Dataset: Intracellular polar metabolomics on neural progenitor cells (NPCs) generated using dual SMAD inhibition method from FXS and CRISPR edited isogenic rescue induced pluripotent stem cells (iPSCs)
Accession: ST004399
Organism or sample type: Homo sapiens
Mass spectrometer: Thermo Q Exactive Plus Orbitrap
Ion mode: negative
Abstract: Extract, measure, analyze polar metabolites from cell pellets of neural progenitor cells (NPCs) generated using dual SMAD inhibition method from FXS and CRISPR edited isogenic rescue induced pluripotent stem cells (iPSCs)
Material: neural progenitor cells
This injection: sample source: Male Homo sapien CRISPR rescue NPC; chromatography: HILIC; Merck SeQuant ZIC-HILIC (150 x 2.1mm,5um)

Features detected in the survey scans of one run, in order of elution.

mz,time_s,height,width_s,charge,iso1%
185.111,380,1.1e5,49,-,-
94.991,380,8.1e4,10,-,-
168.049,380,7.2e4,19,-,-
91.029,383,7.4e5,4,-,-
137.046,383,7.5e4,11,-,-
152.995,385,3.1e5,16,-,-
174.961,385,1.6e5,70,-,-
293.891,385,1.6e5,36,-,-
127.050,385,1.5e5,27,-,-
173.056,385,1.2e5,19,-,-
146.054,385,1.1e5,10,-,-
134.959,385,8.4e4,39,-,-
135.019,385,7.9e4,11,-,-
162.041,385,7.4e4,20,-,-
142.040,385,7.2e4,13,-,-
148.014,386,1.4e5,99,-,-
138.019,386,1.1e5,99,-,-
95.012,386,1.1e5,34,-,-
78.958,386,9.0e4,64,-,-
151.062,386,7.2e4,7,-,-
199.073,386,7.2e4,7,-,-
111.044,388,7.9e4,17,-,-
290.037,389,2.0e5,11,-,-
284.974,389,1.0e5,40,-,-
133.051,390,3.8e5,6,-,-
139.006,390,1.8e5,83,-,-
146.974,390,9.1e4,39,-,-
265.148,392,2.3e5,80,-,-
180.033,392,1.4e5,73,-,-
187.097,392,1.4e5,26,-,-
294.888,392,1.2e5,39,-,-
370.869,392,1.2e5,64,-,-
311.902,392,1.1e5,41,-,-
158.045,393,5.3e5,17,-,-
133.051,393,5.1e5,6,-,-
155.946,393,4.2e5,67,-,-
94.003,393,1.5e5,19,-,-
328.964,393,1.3e5,65,1,8
146.054,393,1.2e5,10,-,-
76.003,393,1.2e5,16,-,-
188.985,393,1.0e5,63,-,-
250.987,393,8.7e4,31,-,-
98.035,393,8.2e4,6,-,-
292.892,394,7.8e5,63,-,-
282.085,394,1.7e5,15,1,10
347.026,395,1.3e5,61,-,-
182.046,395,8.7e4,9,-,-
312.899,395,8.7e4,39,-,-
82.945,395,7.8e4,29,-,-
297.153,396,2.3e5,83,-,-
156.056,396,8.7e4,10,-,-
103.998,398,1.2e5,59,-,-
376.119,398,1.2e5,16,1,18
251.101,399,9.6e4,7,-,-
94.992,399,8.8e4,11,-,-
96.044,399,7.3e4,30,-,-
115.058,401,7.9e5,7,-,-
124.970,401,8.6e4,60,-,-
236.005,401,8.9e4,31,-,-
239.140,402,2.1e5,95,-,-
128.009,402,1.3e5,11,-,-
145.061,402,1.2e5,31,-,-
153.055,402,8.0e4,23,-,-
288.022,402,2.2e5,11,-,-
105.018,403,4.8e5,20,-,-
140.985,403,3.6e5,66,-,-
254.015,403,2.9e5,80,-,-
235.121,403,1.5e5,107,-,-
135.011,403,1.4e5,77,-,-
94.982,403,1.4e5,10,-,-
132.029,403,8.3e4,13,-,-
429.151,404,7.2e4,83,-,-
169.051,405,1.2e5,6,-,-
158.035,405,1.2e5,7,-,-
117.045,405,1.1e5,7,-,-
136.990,405,9.8e4,69,-,-
282.111,405,8.8e4,4,-,-
196.028,405,8.4e4,17,-,-
170.046,405,8.3e4,17,-,-
185.046,405,8.2e4,7,-,-
391.155,405,1.3e5,14,1,18
237.124,406,7.8e5,87,1,15
133.051,406,6.2e5,7,-,-
119.024,406,2.8e5,7,-,-
133.040,406,2.6e5,9,-,-
135.970,406,2.5e5,104,-,-
214.073,406,2.5e5,7,-,-
116.024,406,2.4e5,7,-,-
201.077,406,2.0e5,7,-,-
140.071,406,1.9e5,92,-,-
191.057,406,1.8e5,6,-,-
188.057,406,1.8e5,7,-,-
196.062,406,1.7e5,9,-,-
212.094,406,1.7e5,7,-,-
108.055,406,1.6e5,7,-,-
226.073,406,1.6e5,16,-,-
165.077,406,1.5e5,7,-,-
166.017,406,1.5e5,83,-,-
187.108,406,1.5e5,16,-,-
156.056,406,1.5e5,7,-,-
